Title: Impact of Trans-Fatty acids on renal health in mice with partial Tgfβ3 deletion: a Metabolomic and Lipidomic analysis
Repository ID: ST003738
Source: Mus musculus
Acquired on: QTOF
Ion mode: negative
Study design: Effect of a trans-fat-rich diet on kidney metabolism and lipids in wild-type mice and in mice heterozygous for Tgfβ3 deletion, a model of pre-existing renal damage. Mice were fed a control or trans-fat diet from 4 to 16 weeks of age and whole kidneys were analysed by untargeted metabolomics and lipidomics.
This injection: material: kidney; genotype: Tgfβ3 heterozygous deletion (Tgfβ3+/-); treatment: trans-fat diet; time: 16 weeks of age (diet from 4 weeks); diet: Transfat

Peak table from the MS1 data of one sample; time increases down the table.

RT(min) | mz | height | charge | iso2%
33.50 | 465.822 | 1.8e3 | - | -
33.50 | 334.866 | 1.6e3 | - | -
33.50 | 326.878 | 1.6e3 | - | -
33.50 | 454.846 | 1.6e3 | - | -
33.50 | 536.806 | 1.5e3 | - | -
33.50 | 147.011 | 1.4e3 | - | -
33.50 | 586.817 | 1.3e3 | - | -
33.50 | 219.952 | 1.3e3 | - | -
33.50 | 511.827 | 1.2e3 | - | -
33.50 | 570.844 | 1.1e3 | - | -
33.50 | 143.943 | 1.1e3 | - | -
33.50 | 347.910 | 1.1e3 | - | -
33.52 | 207.968 | 3.2e3 | - | -
33.52 | 160.977 | 3.1e3 | - | -
33.52 | 276.896 | 2.7e3 | - | -
33.52 | 466.824 | 2.7e3 | 1 | 79
33.52 | 275.902 | 2.7e3 | - | -
33.52 | 303.913 | 2.4e3 | - | -
33.52 | 308.907 | 2.3e3 | - | -
33.52 | 178.952 | 2.1e3 | - | -
33.52 | 166.924 | 2.1e3 | - | -
33.52 | 449.847 | 2.0e3 | - | -
33.52 | 303.862 | 1.8e3 | - | -
33.52 | 148.955 | 1.7e3 | - | -
33.52 | 518.831 | 1.5e3 | - | -
33.52 | 380.922 | 1.4e3 | - | -
33.52 | 602.789 | 1.3e3 | - | -
33.52 | 179.903 | 1.3e3 | - | -
33.52 | 88.934 | 1.3e3 | - | -
33.52 | 598.781 | 1.2e3 | - | -
33.52 | 956.968 | 1.2e3 | - | -
33.52 | 464.834 | 1.2e3 | - | -
33.52 | 100.968 | 1.1e3 | - | -
33.52 | 668.768 | 1.1e3 | - | -
33.52 | 274.958 | 1.1e3 | - | -
33.52 | 234.886 | 1.1e3 | - | -
33.52 | 436.868 | 1.1e3 | - | -
33.52 | 113.941 | 1.0e3 | - | -
33.52 | 606.791 | 9.6e2 | - | -
33.52 | 734.746 | 9.6e2 | - | -
33.52 | 119.932 | 9.2e2 | - | -
33.54 | 94.917 | 3.2e3 | - | -
33.54 | 86.977 | 2.9e3 | - | -
33.54 | 294.885 | 2.8e3 | - | -
33.54 | 122.931 | 2.6e3 | - | -
33.54 | 177.957 | 2.6e3 | - | -
33.54 | 120.938 | 2.3e3 | - | -
33.54 | 211.919 | 2.2e3 | - | -
33.54 | 129.937 | 2.2e3 | - | -
33.54 | 147.941 | 2.2e3 | - | -
33.54 | 207.919 | 2.1e3 | - | -
33.54 | 92.903 | 2.1e3 | - | -
33.54 | 262.937 | 1.8e3 | - | -
33.54 | 406.859 | 1.8e3 | - | -
33.54 | 567.773 | 1.8e3 | - | -
33.54 | 248.885 | 1.8e3 | - | -
33.54 | 97.946 | 1.7e3 | - | -
33.54 | 150.962 | 1.6e3 | - | -
33.54 | 163.978 | 1.6e3 | - | -
33.54 | 97.005 | 1.6e3 | - | -
33.54 | 850.952 | 1.5e3 | - | -
33.54 | 505.802 | 1.4e3 | - | -
33.54 | 614.759 | 1.4e3 | - | -
33.54 | 272.865 | 1.3e3 | - | -
33.54 | 470.824 | 1.3e3 | - | -
33.54 | 253.919 | 1.3e3 | - | -
33.54 | 118.897 | 1.2e3 | - | -
33.54 | 423.838 | 1.2e3 | - | -
33.54 | 497.844 | 1.1e3 | - | -
33.54 | 612.759 | 1.1e3 | - | -
33.54 | 619.777 | 1.0e3 | - | -
33.54 | 520.831 | 9.8e2 | - | -
33.54 | 538.810 | 9.7e2 | - | -
33.54 | 440.818 | 9.3e2 | - | -
33.55 | 310.859 | 3.0e3 | - | -
33.55 | 138.907 | 2.6e3 | - | -
33.55 | 263.867 | 2.5e3 | - | -
33.55 | 114.949 | 2.3e3 | - | -
33.55 | 482.812 | 2.2e3 | - | -
33.55 | 140.995 | 2.2e3 | - | -
33.55 | 421.839 | 1.9e3 | - | -
33.55 | 312.857 | 1.7e3 | - | -
33.55 | 988.930 | 1.6e3 | - | -
33.55 | 215.867 | 1.6e3 | - | -
33.55 | 306.860 | 1.5e3 | - | -
33.55 | 439.817 | 1.4e3 | - | -
33.55 | 900.949 | 1.4e3 | - | -
33.55 | 480.813 | 1.3e3 | - | -
33.55 | 204.894 | 1.2e3 | - | -
33.55 | 171.875 | 1.2e3 | - | -
33.55 | 433.825 | 1.1e3 | - | -
33.55 | 162.933 | 1.1e3 | - | -
33.55 | 330.886 | 9.3e2 | - | -
33.55 | 246.886 | 9.2e2 | - | -
33.57 | 144.992 | 2.7e3 | - | -
33.57 | 199.900 | 2.6e3 | - | -
33.57 | 182.897 | 2.6e3 | - | -
33.57 | 938.933 | 2.5e3 | - | -
33.57 | 213.916 | 2.2e3 | - | -
33.57 | 258.985 | 2.1e3 | - | -
33.57 | 128.899 | 1.6e3 | - | -
33.57 | 1022.931 | 1.0e3 | - | -
33.59 | 378.981 | 2.8e3 | - | -
33.59 | 740.961 | 2.7e3 | - | -
33.59 | 522.964 | 2.6e3 | - | -
33.59 | 772.947 | 2.6e3 | - | -
33.59 | 622.960 | 2.6e3 | - | -
33.59 | 840.955 | 2.5e3 | - | -
33.59 | 428.978 | 2.4e3 | - | -
33.59 | 790.958 | 2.4e3 | - | -
33.59 | 822.945 | 2.4e3 | - | -
33.59 | 872.941 | 2.3e3 | - | -
33.59 | 672.955 | 2.1e3 | - | -
33.59 | 722.952 | 2.1e3 | - | -
33.59 | 990.945 | 2.1e3 | - | -
33.59 | 472.967 | 2.1e3 | - | -
33.59 | 572.962 | 2.0e3 | - | -
33.59 | 690.964 | 1.9e3 | - | -
33.59 | 372.975 | 1.9e3 | - | -
33.59 | 123.902 | 1.9e3 | - | -
33.59 | 422.971 | 1.9e3 | - | -
33.59 | 1040.942 | 1.7e3 | - | -
33.59 | 528.973 | 1.7e3 | - | -
33.59 | 854.969 | 1.6e3 | - | -
33.59 | 478.974 | 1.6e3 | - | -
33.59 | 972.935 | 1.6e3 | - | -
33.59 | 578.968 | 1.5e3 | - | -
33.59 | 109.904 | 1.5e3 | - | -
33.59 | 628.966 | 1.5e3 | - | -
33.59 | 590.971 | 1.4e3 | - | -
33.59 | 1038.926 | 1.2e3 | - | -
33.59 | 1019.956 | 1.2e3 | - | -
33.59 | 203.956 | 1.2e3 | - | -
33.59 | 778.957 | 9.7e2 | - | -
33.59 | 139.872 | 9.1e2 | - | -
33.60 | 166.866 | 3.3e3 | - | -
33.60 | 888.936 | 3.0e3 | - | -
33.60 | 95.953 | 2.9e3 | - | -
33.60 | 890.950 | 2.7e3 | - | -
33.60 | 394.976 | 2.7e3 | - | -
33.60 | 367.920 | 2.6e3 | - | -
33.60 | 940.948 | 2.5e3 | - | -
33.60 | 203.890 | 2.5e3 | - | -
33.60 | 600.969 | 2.4e3 | - | -
33.60 | 296.990 | 2.2e3 | - | -
33.60 | 124.890 | 2.2e3 | - | -
33.60 | 189.858 | 2.2e3 | - | -
33.60 | 397.227 | 2.0e3 | - | -
33.60 | 922.938 | 1.9e3 | - | -
33.60 | 142.876 | 1.8e3 | - | -
33.60 | 654.983 | 1.7e3 | - | -
33.60 | 704.980 | 1.7e3 | - | -
33.60 | 270.866 | 1.7e3 | - | -
33.60 | 201.894 | 1.6e3 | - | -
33.60 | 139.007 | 1.6e3 | - | -
33.60 | 297.827 | 1.4e3 | - | -
33.60 | 604.986 | 1.4e3 | - | -
33.60 | 754.977 | 1.4e3 | - | -
33.60 | 167.874 | 1.4e3 | - | -
33.60 | 171.820 | 1.3e3 | - | -
33.60 | 804.973 | 1.3e3 | - | -
33.60 | 236.863 | 1.3e3 | - | -
33.60 | 191.860 | 1.2e3 | - | -
33.62 | 187.862 | 3.0e3 | - | -
33.62 | 293.901 | 2.7e3 | - | -
33.62 | 205.840 | 2.7e3 | - | -
33.62 | 94.981 | 2.4e3 | - | -
33.62 | 650.965 | 2.4e3 | - | -
33.62 | 247.878 | 2.2e3 | - | -
33.62 | 200.993 | 2.0e3 | - | -
33.62 | 550.972 | 1.9e3 | - | -
33.62 | 269.131 | 1.9e3 | - | -
33.62 | 344.979 | 1.7e3 | - | -
33.62 | 107.907 | 1.5e3 | - | -
33.62 | 198.892 | 1.5e3 | - | -
33.62 | 345.959 | 1.4e3 | - | -
33.62 | 542.967 | 1.2e3 | - | -
33.62 | 500.976 | 1.2e3 | - | -
33.62 | 168.867 | 1.2e3 | - | -
33.62 | 196.913 | 1.1e3 | - | -
33.62 | 592.963 | 9.0e2 | - | -
33.62 | 359.973 | 9.0e2 | - | -
33.64 | 172.866 | 2.9e3 | - | -
33.64 | 182.916 | 2.7e3 | - | -
33.64 | 226.922 | 2.0e3 | - | -
33.64 | 337.206 | 1.9e3 | - | -
33.64 | 376.950 | 1.9e3 | - | -
33.64 | 264.999 | 1.6e3 | - | -
33.64 | 268.983 | 1.5e3 | - | -
33.64 | 243.891 | 1.5e3 | - | -
33.64 | 271.938 | 1.3e3 | - | -
33.64 | 184.877 | 1.2e3 | - | -
33.64 | 371.956 | 1.1e3 | - | -
33.64 | 184.892 | 9.3e2 | - | -
33.65 | 426.969 | 2.9e3 | - | -
33.65 | 227.914 | 2.2e3 | - | -
33.65 | 447.974 | 2.0e3 | - | -
33.65 | 137.900 | 1.4e3 | - | -
33.65 | 400.973 | 1.2e3 | - | -
33.65 | 381.233 | 1.2e3 | - | -
33.67 | 218.985 | 2.4e3 | - | -
33.67 | 700.962 | 1.9e3 | - | -
33.67 | 151.889 | 1.2e3 | - | -
33.67 | 257.933 | 9.3e2 | - | -
33.69 | 353.858 | 1.2e3 | - | -
33.69 | 335.862 | 1.1e3 | - | -
33.69 | 453.792 | 9.3e2 | - | -
33.69 | 620.965 | 8.7e2 | - | -
33.72 | 105.014 | 2.1e3 | - | -
33.72 | 455.797 | 1.0e3 | - | -
33.72 | 489.968 | 9.0e2 | - | -
33.74 | 100.953 | 1.8e3 | - | -
33.74 | 366.907 | 1.8e3 | - | -
33.74 | 207.973 | 1.1e3 | - | -
33.74 | 147.940 | 1.0e3 | - | -
33.74 | 420.789 | 9.8e2 | - | -
33.75 | 182.981 | 9.4e2 | - | -
33.75 | 451.807 | 9.1e2 | - | -
33.75 | 219.905 | 8.8e2 | - | -
33.75 | 163.984 | 8.6e2 | - | -
33.77 | 103.950 | 1.1e3 | - | -
33.77 | 268.897 | 1.1e3 | - | -
33.79 | 350.861 | 1.4e3 | - | -
33.79 | 134.968 | 1.1e3 | - | -
33.79 | 177.975 | 1.0e3 | - | -
33.79 | 266.968 | 9.7e2 | - | -
33.79 | 191.930 | 9.1e2 | - | -
33.80 | 388.969 | 3.1e3 | - | -
33.80 | 262.911 | 1.7e3 | - | -
33.80 | 179.910 | 1.4e3 | - | -
33.80 | 97.005 | 1.1e3 | - | -
33.80 | 146.921 | 1.1e3 | - | -
33.80 | 274.860 | 1.1e3 | - | -
33.82 | 158.940 | 1.9e3 | - | -
33.82 | 66.995 | 1.6e3 | - | -
33.82 | 221.025 | 1.4e3 | - | -
33.82 | 224.908 | 1.1e3 | - | -
33.82 | 239.909 | 1.1e3 | - | -
33.82 | 207.922 | 1.0e3 | - | -
33.82 | 460.002 | 9.6e2 | - | -
33.82 | 132.905 | 9.0e2 | - | -
33.84 | 183.008 | 2.7e3 | - | -
33.84 | 90.998 | 2.7e3 | - | -
33.84 | 119.010 | 1.7e3 | - | -
33.84 | 209.006 | 1.1e3 | - | -
33.85 | 123.005 | 3.1e3 | - | -
33.85 | 207.976 | 1.2e3 | - | -
33.85 | 190.874 | 9.8e2 | - | -
33.85 | 164.980 | 8.8e2 | - | -
33.87 | 297.903 | 1.5e3 | - | -
33.87 | 117.934 | 1.5e3 | - | -
33.87 | 238.954 | 1.1e3 | - | -
33.87 | 283.923 | 9.2e2 | - | -
33.87 | 207.991 | 8.7e2 | - | -
33.89 | 130.889 | 3.0e3 | - | -
33.89 | 118.943 | 2.1e3 | - | -
33.89 | 152.995 | 1.9e3 | - | -
33.89 | 208.914 | 1.3e3 | - | -
33.89 | 126.980 | 1.3e3 | - | -
33.89 | 340.985 | 1.2e3 | - | -
33.89 | 124.946 | 9.1e2 | - | -
33.89 | 330.953 | 9.1e2 | - | -
33.90 | 258.935 | 1.8e3 | - | -
33.90 | 233.949 | 1.1e3 | - | -
33.90 | 238.951 | 1.0e3 | - | -
33.92 | 336.872 | 1.6e3 | - | -
33.92 | 178.957 | 1.3e3 | - | -
33.92 | 292.890 | 1.3e3 | - | -
33.92 | 789.947 | 1.1e3 | - | -
33.92 | 308.880 | 9.1e2 | - | -
33.94 | 469.783 | 1.3e3 | - | -
33.94 | 222.970 | 1.1e3 | - | -
33.94 | 213.018 | 9.2e2 | - | -
33.95 | 310.965 | 2.8e3 | - | -
33.95 | 181.977 | 1.7e3 | - | -
33.95 | 162.951 | 1.2e3 | - | -
33.95 | 150.914 | 1.1e3 | - | -
33.95 | 148.964 | 9.1e2 | - | -
33.95 | 273.019 | 8.8e2 | - | -
33.97 | 230.012 | 1.1e3 | - | -
33.97 | 239.018 | 9.9e2 | - | -
33.97 | 308.860 | 8.8e2 | - | -
33.99 | 237.953 | 1.3e3 | - | -
33.99 | 278.853 | 1.1e3 | - | -
34.00 | 235.925 | 2.7e3 | - | -
34.00 | 221.967 | 2.0e3 | - | -
34.00 | 311.963 | 1.6e3 | - | -
34.00 | 225.002 | 1.6e3 | - | -
34.00 | 267.970 | 9.1e2 | - | -
34.02 | 253.999 | 9.2e2 | - | -
34.02 | 148.965 | 8.7e2 | - | -
34.04 | 99.946 | 1.4e3 | - | -
34.04 | 307.969 | 1.2e3 | - | -
34.05 | 291.884 | 1.2e3 | - | -
34.07 | 266.969 | 1.1e3 | - | -
34.10 | 237.978 | 1.4e3 | - | -
34.10 | 283.009 | 1.1e3 | - | -
34.10 | 264.904 | 9.7e2 | - | -
34.10 | 238.950 | 9.6e2 | - | -
34.14 | 204.957 | 9.8e2 | - | -
34.17 | 188.933 | 9.4e2 | - | -
34.20 | 332.175 | 9.9e2 | - | -
34.20 | 98.938 | 9.1e2 | - | -
34.20 | 395.781 | 8.7e2 | - | -
34.24 | 426.892 | 1.5e3 | - | -
34.25 | 172.966 | 9.6e2 | - | -
34.29 | 132.941 | 1.3e3 | - | -
34.29 | 207.921 | 1.1e3 | - | -
34.29 | 106.991 | 8.7e2 | - | -
34.30 | 195.026 | 1.0e3 | - | -
34.30 | 140.942 | 9.5e2 | - | -
34.30 | 222.967 | 9.0e2 | - | -
34.32 | 253.922 | 1.8e3 | - | -
34.34 | 102.933 | 9.2e2 | - | -
34.35 | 305.028 | 9.2e2 | - | -
34.37 | 282.971 | 9.4e2 | - | -
34.39 | 327.972 | 1.6e3 | - | -
34.39 | 336.875 | 1.0e3 | - | -
34.40 | 384.954 | 9.0e2 | - | -
34.42 | 152.994 | 1.8e3 | - | -
34.44 | 146.955 | 3.2e3 | - | -
34.44 | 241.072 | 1.2e3 | - | -
34.44 | 336.859 | 9.3e2 | - | -
34.45 | 208.914 | 1.1e3 | - | -
34.47 | 382.989 | 8.8e2 | - | -
34.49 | 304.031 | 1.3e3 | - | -
34.50 | 310.986 | 1.6e3 | - | -
34.52 | 151.890 | 1.9e3 | - | -
34.54 | 297.903 | 1.4e3 | - | -
34.55 | 208.916 | 1.1e3 | - | -
34.57 | 888.936 | 2.1e3 | 1 | -
34.57 | 136.965 | 1.0e3 | - | -
34.57 | 384.953 | 9.9e2 | - | -
34.57 | 248.965 | 8.8e2 | - | -
34.59 | 336.870 | 9.1e2 | - | -
34.59 | 353.857 | 8.6e2 | - | -
34.60 | 371.005 | 9.7e2 | - | -
34.62 | 337.206 | 9.8e2 | - | -
34.64 | 182.916 | 1.1e3 | - | -
34.64 | 241.069 | 9.4e2 | - | -
34.65 | 242.947 | 1.2e3 | - | -
34.65 | 190.874 | 9.3e2 | - | -
34.65 | 430.046 | 8.8e2 | - | -
34.69 | 330.954 | 1.7e3 | - | -
34.69 | 451.969 | 1.4e3 | - | -
34.69 | 248.582 | 1.3e3 | - | -
34.69 | 207.924 | 9.3e2 | - | -
34.72 | 184.003 | 1.7e3 | - | -
34.74 | 227.913 | 1.2e3 | - | -
34.74 | 248.963 | 9.5e2 | - | -
34.74 | 336.876 | 9.5e2 | - | -
34.79 | 145.947 | 2.4e3 | - | -
34.79 | 221.968 | 1.6e3 | - | -
34.79 | 419.978 | 9.7e2 | - | -
34.80 | 146.955 | 3.2e3 | - | -
34.85 | 176.979 | 1.0e3 | - | -
34.85 | 248.966 | 9.0e2 | - | -
34.85 | 207.923 | 8.6e2 | - | -
34.89 | 301.035 | 1.0e3 | - | -
34.89 | 336.989 | 9.4e2 | - | -
34.92 | 432.002 | 1.2e3 | - | -
34.92 | 311.961 | 1.2e3 | - | -
34.92 | 264.906 | 1.0e3 | - | -
34.94 | 218.885 | 1.5e3 | - | -
34.94 | 102.934 | 8.6e2 | - | -
34.95 | 207.976 | 9.4e2 | - | -
34.99 | 182.916 | 1.0e3 | - | -
34.99 | 242.985 | 1.0e3 | - | -
35.04 | 384.954 | 9.9e2 | - | -
35.05 | 256.952 | 1.0e3 | - | -
35.10 | 332.029 | 9.2e2 | - | -
35.12 | 326.854 | 1.0e3 | - | -
35.12 | 300.937 | 8.9e2 | - | -
35.14 | 371.955 | 9.2e2 | - | -
35.15 | 444.019 | 1.1e3 | - | -
35.17 | 336.860 | 1.1e3 | - | -
35.17 | 151.892 | 1.1e3 | - | -
35.19 | 283.965 | 8.8e2 | - | -
35.20 | 494.970 | 1.1e3 | - | -
35.20 | 456.009 | 9.1e2 | - | -
35.25 | 221.970 | 1.6e3 | - | -
35.25 | 386.984 | 1.5e3 | - | -
35.29 | 142.896 | 9.0e2 | - | -
35.32 | 432.003 | 1.0e3 | - | -
35.34 | 222.973 | 9.3e2 | - | -
35.39 | 432.001 | 1.2e3 | - | -
35.40 | 384.953 | 9.2e2 | - | -
35.47 | 430.046 | 1.3e3 | - | -
35.49 | 369.012 | 1.0e3 | - | -
35.52 | 207.922 | 9.4e2 | - | -
35.55 | 145.947 | 1.8e3 | - | -
35.57 | 181.977 | 1.1e3 | - | -
35.57 | 292.986 | 1.1e3 | - | -
35.59 | 186.935 | 1.2e3 | - | -
35.59 | 208.915 | 8.8e2 | - | -
35.60 | 253.923 | 1.3e3 | - | -
35.60 | 938.932 | 1.2e3 | - | -
35.64 | 142.897 | 8.6e2 | - | -
35.65 | 239.907 | 1.4e3 | - | -
35.65 | 292.980 | 1.4e3 | - | -
